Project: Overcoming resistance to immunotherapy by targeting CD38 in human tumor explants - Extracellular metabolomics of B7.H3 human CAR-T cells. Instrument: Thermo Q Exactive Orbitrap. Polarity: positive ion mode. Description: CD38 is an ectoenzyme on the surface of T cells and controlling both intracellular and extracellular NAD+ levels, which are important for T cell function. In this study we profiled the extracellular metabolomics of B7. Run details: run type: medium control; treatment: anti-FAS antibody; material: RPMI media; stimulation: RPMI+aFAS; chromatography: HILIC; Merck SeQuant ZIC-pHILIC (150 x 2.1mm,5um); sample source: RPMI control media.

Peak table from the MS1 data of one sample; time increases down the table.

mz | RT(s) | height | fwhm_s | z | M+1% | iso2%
79.228 | 532 | 6.5e5 | 13 | - | - | -
259.107 | 532 | 6.4e5 | 8 | - | - | -
124.040 | 532 | 5.8e5 | 24 | - | - | -
140.034 | 532 | 5.3e5 | 10 | - | - | -
79.450 | 532 | 4.9e5 | 16 | - | - | -
79.006 | 532 | 4.5e5 | 14 | - | - | -
112.087 | 533 | 2.3e6 | 22 | - | - | -
84.045 | 533 | 1.5e6 | 16 | - | - | -
714.065 | 533 | 1.4e6 | 17 | - | - | -
187.070 | 533 | 1.2e6 | 9 | - | - | -
139.050 | 533 | 1.1e6 | 13 | - | - | -
200.041 | 533 | 1.0e6 | 6 | - | - | -
660.064 | 533 | 1.0e6 | 17 | - | - | -
138.066 | 533 | 1.0e6 | 14 | - | - | -
188.128 | 533 | 9.4e5 | 11 | - | - | -
194.081 | 533 | 9.3e5 | 17 | - | - | -
307.111 | 533 | 8.8e5 | 17 | - | - | -
445.163 | 533 | 8.6e5 | 11 | - | - | -
656.069 | 533 | 7.6e5 | 9 | - | - | -
214.144 | 533 | 7.0e5 | 18 | - | - | -
129.055 | 533 | 6.9e5 | 18 | - | - | -
154.086 | 533 | 5.0e5 | 11 | - | - | -
91.735 | 533 | 4.4e5 | 15 | - | - | -
446.160 | 534 | 2.0e6 | 9 | - | - | -
156.025 | 534 | 1.9e6 | 14 | - | - | -
395.048 | 534 | 1.4e6 | 18 | - | - | -
156.130 | 534 | 1.2e6 | 9 | - | - | -
188.092 | 534 | 1.1e6 | 27 | - | - | -
78.067 | 534 | 9.3e5 | 8 | - | - | -
233.077 | 534 | 6.9e5 | 11 | - | - | -
204.098 | 534 | 6.8e5 | 11 | - | - | -
200.128 | 534 | 6.4e5 | 17 | - | - | -
145.069 | 534 | 6.0e5 | 19 | - | - | -
72.056 | 534 | 4.0e5 | 8 | - | - | -
166.086 | 536 | 3.1e6 | 31 | - | - | -
104.136 | 536 | 2.7e6 | 11 | - | - | -
104.080 | 536 | 1.9e6 | 8 | - | - | -
291.160 | 536 | 1.9e6 | 13 | - | - | -
115.050 | 536 | 8.9e5 | 11 | - | - | -
163.098 | 536 | 8.2e5 | 19 | - | - | -
